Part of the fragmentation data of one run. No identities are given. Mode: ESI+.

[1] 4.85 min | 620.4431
W (up to 5%): [124.0781	133.0823	177.1090	283.2618	540.0075]
VS (over 60%): [620.4426]

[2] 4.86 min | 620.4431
W (up to 5%): [133.0829	283.2639	540.0058]
VS (over 60%): [620.4431]

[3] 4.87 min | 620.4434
W (up to 5%): [540.0052]
VS (over 60%): [620.4435]

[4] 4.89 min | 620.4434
W (up to 5%): [540.0084]
VS (over 60%): [620.4434]

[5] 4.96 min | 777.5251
W (up to 5%): [357.2849	423.2501	447.2346]
M (5 to 25%): [356.2850	446.2360]
VS (over 60%): [355.2821	445.2332]

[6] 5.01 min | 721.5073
W (up to 5%): [80.0494	133.0831	146.0916	232.1280	309.2769	718.1870	719.1372	719.4165	719.4760]
VS (over 60%): [721.5068]

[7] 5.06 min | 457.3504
W (up to 5%): [207.1733	229.1549	233.1532	247.1724	308.2932	437.3423	438.3449]
M (5 to 25%): [455.3510]
VS (over 60%): [457.3503]

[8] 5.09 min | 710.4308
M (5 to 25%): [89.0542	124.0743	177.1098	188.0998	210.1135	221.1376	312.2960	365.1348	367.2444	369.2973	708.7482]
S (25 to 60%): [133.0824	283.2629	708.4902	708.9211]
VS (over 60%): [311.2926	707.4907	710.4304]

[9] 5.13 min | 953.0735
W (up to 5%): [159.0991	166.0887	309.1889	949.5549	949.6233	950.3362]
M (5 to 25%): [89.0551	124.0768	133.0825	177.1097	221.1365	232.1293	243.1506	265.1618	312.2997	951.3312]
S (25 to 60%): [311.2938]
VS (over 60%): [953.0708]

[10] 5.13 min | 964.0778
W (up to 5%): [89.0511	188.1019	199.1213	243.1240	947.8302	961.3561	961.5728	962.0701]
M (5 to 25%): [133.0837	177.1096	265.1647	312.2978	960.6580	961.1567	961.6537	962.3507]
S (25 to 60%): [311.2937]
VS (over 60%): [964.0739]

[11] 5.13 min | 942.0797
W (up to 5%): [80.0489	89.0568	124.0765	199.1225	232.1263	265.1653	399.2969	938.6203	939.5428]
M (5 to 25%): [133.0801	146.0926	166.0862	177.1097	312.2934	940.3213	940.5711]
S (25 to 60%): [311.2940]
VS (over 60%): [942.0656]

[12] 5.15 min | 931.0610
W (up to 5%): [89.0548	117.0886	166.0883	188.1012	265.1667	927.4698	927.5872	928.4446	928.5092	928.5688]
M (5 to 25%): [133.0847	177.1096	221.1381	312.2988	929.0599	929.3124]
S (25 to 60%): [311.2952]
VS (over 60%): [931.0552]

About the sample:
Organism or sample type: Homo sapiens
MS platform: maXis
Clinical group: healthy
Material: skin
Project: DrugMetabolism
Tags: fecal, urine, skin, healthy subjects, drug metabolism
